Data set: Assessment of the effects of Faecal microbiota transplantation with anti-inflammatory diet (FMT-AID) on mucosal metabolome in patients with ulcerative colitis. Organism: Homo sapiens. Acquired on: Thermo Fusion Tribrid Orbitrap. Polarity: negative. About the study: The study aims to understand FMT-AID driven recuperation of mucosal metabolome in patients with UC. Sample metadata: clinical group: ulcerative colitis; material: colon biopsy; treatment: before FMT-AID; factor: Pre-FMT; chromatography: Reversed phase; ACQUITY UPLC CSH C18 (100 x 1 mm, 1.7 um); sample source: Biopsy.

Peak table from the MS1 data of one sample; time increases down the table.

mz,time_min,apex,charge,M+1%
438.9852,2.65,5.7e3,-,-
280.0137,2.68,8.2e3,-,-
196.8851,2.68,7.1e3,-,-
88.9879,2.71,7.9e4,-,-
105.0171,2.71,3.6e4,-,-
157.9008,2.71,2.7e4,-,-
89.0257,2.71,1.2e4,-,-
219.0776,2.71,1.2e4,-,-
451.1208,2.71,9.0e3,-,-
118.9984,2.74,1.1e4,-,-
186.9037,2.77,2.4e4,-,-
180.9125,2.77,8.9e3,-,-
165.0403,2.77,8.3e3,-,-
199.0976,2.77,7.5e3,-,-
103.9201,2.77,7.2e3,-,-
248.9096,2.77,7.1e3,-,-
113.0606,2.77,6.3e3,-,-
240.8710,2.77,6.2e3,-,-
132.0301,2.77,5.8e3,-,-
232.9446,2.80,1.1e4,-,-
192.9788,2.80,9.2e3,-,-
155.8740,2.80,7.8e3,-,-
174.0230,2.83,6.0e4,-,-
72.9929,2.83,5.3e4,-,-
237.0915,2.83,1.3e4,-,-
88.0039,2.83,1.3e4,-,-
232.9351,2.83,5.7e3,-,-
242.0106,2.86,5.2e4,-,-
90.9940,2.86,4.1e4,-,-
442.1041,2.86,1.3e4,-,-
133.0505,2.86,1.3e4,-,-
142.9137,2.86,1.1e4,-,-
102.9333,2.86,1.1e4,-,-
161.8940,2.86,9.2e3,-,-
309.9980,2.86,7.7e3,-,-
75.0015,2.86,6.5e3,-,-
168.0302,2.86,6.3e3,-,-
276.0210,2.86,5.9e3,-,-
98.9557,2.89,3.3e4,-,-
146.9232,2.89,2.2e4,-,-
207.0040,2.89,1.9e4,-,-
241.8921,2.89,1.6e4,-,-
130.0331,2.89,1.4e4,-,-
303.9812,2.89,1.3e4,-,-
203.9364,2.89,9.7e3,-,-
156.0301,2.89,7.8e3,-,-
106.0225,2.89,7.3e3,-,-
142.9531,2.89,7.3e3,-,-
171.0274,2.92,2.3e4,-,-
267.0648,2.92,1.9e4,-,-
159.8938,2.92,1.2e4,-,-
285.0731,2.92,1.1e4,-,-
325.0655,2.92,1.1e4,-,-
232.9981,2.92,9.2e3,-,-
215.0674,2.92,9.0e3,-,-
387.0323,2.92,8.9e3,-,-
180.8996,2.92,6.0e3,-,-
303.0836,2.94,5.9e4,1,11
162.8933,2.94,1.8e4,-,-
267.1209,2.94,1.2e4,-,-
184.9856,2.94,1.2e4,-,-
318.0612,2.94,1.1e4,-,-
579.0274,2.94,8.0e3,-,-
403.8785,2.94,6.3e3,-,-
267.0814,2.97,1.3e4,-,-
194.0129,2.97,1.2e4,-,-
418.0595,2.97,8.7e3,-,-
172.0615,2.97,8.1e3,-,-
350.0720,3.00,4.7e4,-,-
535.1546,3.00,4.2e4,1,23
365.0505,3.00,3.2e4,-,-
326.0567,3.00,1.9e4,-,-
104.0207,3.00,1.7e4,-,-
267.0252,3.00,1.4e4,-,-
366.9988,3.00,1.0e4,-,-
228.9603,3.00,8.7e3,-,-
286.9085,3.00,8.1e3,-,-
427.0071,3.00,7.6e3,-,-
98.9642,3.00,6.6e3,-,-
126.9049,3.00,6.3e3,-,-
303.0499,3.03,8.6e4,1,9
411.9961,3.03,6.2e4,1,12
330.0693,3.03,6.2e4,-,-
403.0485,3.03,6.2e4,1,11
397.0316,3.03,5.6e4,1,13
90.9941,3.03,3.9e4,-,-
268.0711,3.03,3.9e4,-,-
365.0410,3.03,3.6e4,-,-
328.0901,3.03,2.8e4,-,-
465.0191,3.03,2.1e4,-,-
325.0324,3.03,2.0e4,-,-
191.0561,3.03,1.9e4,-,-
387.0231,3.03,1.6e4,-,-
479.9837,3.03,1.5e4,-,-
557.1365,3.03,1.5e4,-,-
550.1653,3.03,1.2e4,-,-
309.0222,3.03,1.2e4,-,-
406.9914,3.03,1.1e4,-,-
352.0513,3.03,9.2e3,-,-
415.0044,3.03,9.0e3,-,-
501.9657,3.03,8.9e3,-,-
240.9029,3.03,8.4e3,-,-
407.0976,3.03,7.4e3,-,-
244.9616,3.03,7.2e3,-,-
173.1183,3.03,5.6e3,-,-
336.0597,3.03,4.9e3,-,-
385.0095,3.06,1.8e4,-,-
461.9786,3.06,1.6e4,-,-
471.0360,3.06,1.4e4,-,-
313.0792,3.06,1.3e4,-,-
343.0897,3.06,1.1e4,-,-
286.0253,3.06,9.4e3,-,-
412.0426,3.06,9.3e3,-,-
357.1053,3.06,9.1e3,-,-
232.0286,3.06,8.9e3,-,-
533.0064,3.06,7.3e3,-,-
177.0209,3.06,7.1e3,-,-
118.0508,3.06,6.9e3,-,-
66.7682,3.06,5.8e3,-,-
90.9945,3.09,3.5e4,-,-
196.9854,3.09,1.6e4,-,-
219.9313,3.09,1.1e4,-,-
251.9383,3.09,9.7e3,-,-
101.0050,3.09,7.4e3,-,-
257.0781,3.12,1.4e4,-,-
162.0488,3.12,7.9e3,-,-
159.1026,3.12,7.2e3,-,-
196.9410,3.12,7.2e3,-,-
390.9817,3.12,5.3e3,-,-
91.0128,3.15,3.7e4,-,-
258.9162,3.15,1.4e4,-,-
633.1272,3.15,1.2e4,-,-
237.9304,3.15,1.1e4,-,-
322.8869,3.15,9.7e3,-,-
91.0079,3.15,6.8e3,-,-
144.0301,3.15,5.9e3,-,-
611.1452,3.18,5.1e4,1,23
205.9327,3.18,1.5e4,-,-
242.1763,3.18,9.9e3,-,-
221.0820,3.18,8.8e3,-,-
248.9096,3.18,7.4e3,-,-
102.9486,3.18,6.8e3,-,-
176.9520,3.18,6.6e3,-,-
228.9967,3.21,4.0e4,-,-
142.9961,3.21,3.0e4,-,-
226.9181,3.21,3.0e4,-,-
353.8961,3.21,2.8e4,-,-
291.8652,3.21,1.4e4,-,-
356.8307,3.21,1.0e4,-,-
237.9078,3.21,8.1e3,-,-
554.1234,3.21,7.4e3,-,-
320.8865,3.21,7.2e3,-,-
259.9339,3.21,7.0e3,-,-
198.9364,3.24,6.1e4,-,-
164.9474,3.24,5.8e4,-,-
241.8827,3.24,3.4e4,-,-
365.8839,3.24,2.4e4,-,-
204.9667,3.24,1.5e4,-,-
489.2317,3.24,1.3e4,-,-
440.8891,3.24,1.1e4,-,-
599.0975,3.24,1.1e4,-,-
234.9774,3.24,9.3e3,-,-
166.9243,3.24,9.3e3,-,-
414.0435,3.24,8.7e3,-,-
443.8655,3.24,7.6e3,-,-
433.8717,3.24,7.2e3,-,-
247.9237,3.24,5.9e3,-,-
390.8746,3.24,5.5e3,-,-
111.0450,3.24,5.2e3,-,-
294.9839,3.24,5.2e3,-,-
348.0433,3.27,3.3e4,-,-
186.9295,3.27,2.3e4,-,-
199.0724,3.27,1.4e4,-,-
232.9148,3.27,1.1e4,-,-
143.9328,3.27,1.1e4,-,-
248.9189,3.27,1.1e4,-,-
391.9004,3.27,1.0e4,-,-
188.8876,3.27,8.6e3,-,-
262.9119,3.27,8.0e3,-,-
345.1417,3.27,8.0e3,-,-
232.9351,3.27,8.0e3,-,-
155.0713,3.27,6.5e3,-,-
166.9750,3.27,5.1e3,-,-
205.9359,3.30,2.3e4,-,-
73.9704,3.30,1.1e4,-,-
164.8954,3.30,8.6e3,-,-
421.8837,3.30,8.1e3,-,-
359.8526,3.30,7.4e3,-,-
139.0035,3.30,7.2e3,-,-
145.0312,3.30,7.1e3,-,-
248.0777,3.30,6.8e3,-,-
252.9035,3.30,6.7e3,-,-
197.9402,3.30,6.6e3,-,-
337.8885,3.30,6.5e3,-,-
173.1183,3.30,6.0e3,-,-
273.0019,3.33,3.9e4,-,-
371.9011,3.33,2.6e4,-,-
275.9187,3.33,1.9e4,-,-
233.9469,3.33,1.4e4,-,-
309.8702,3.33,1.3e4,-,-
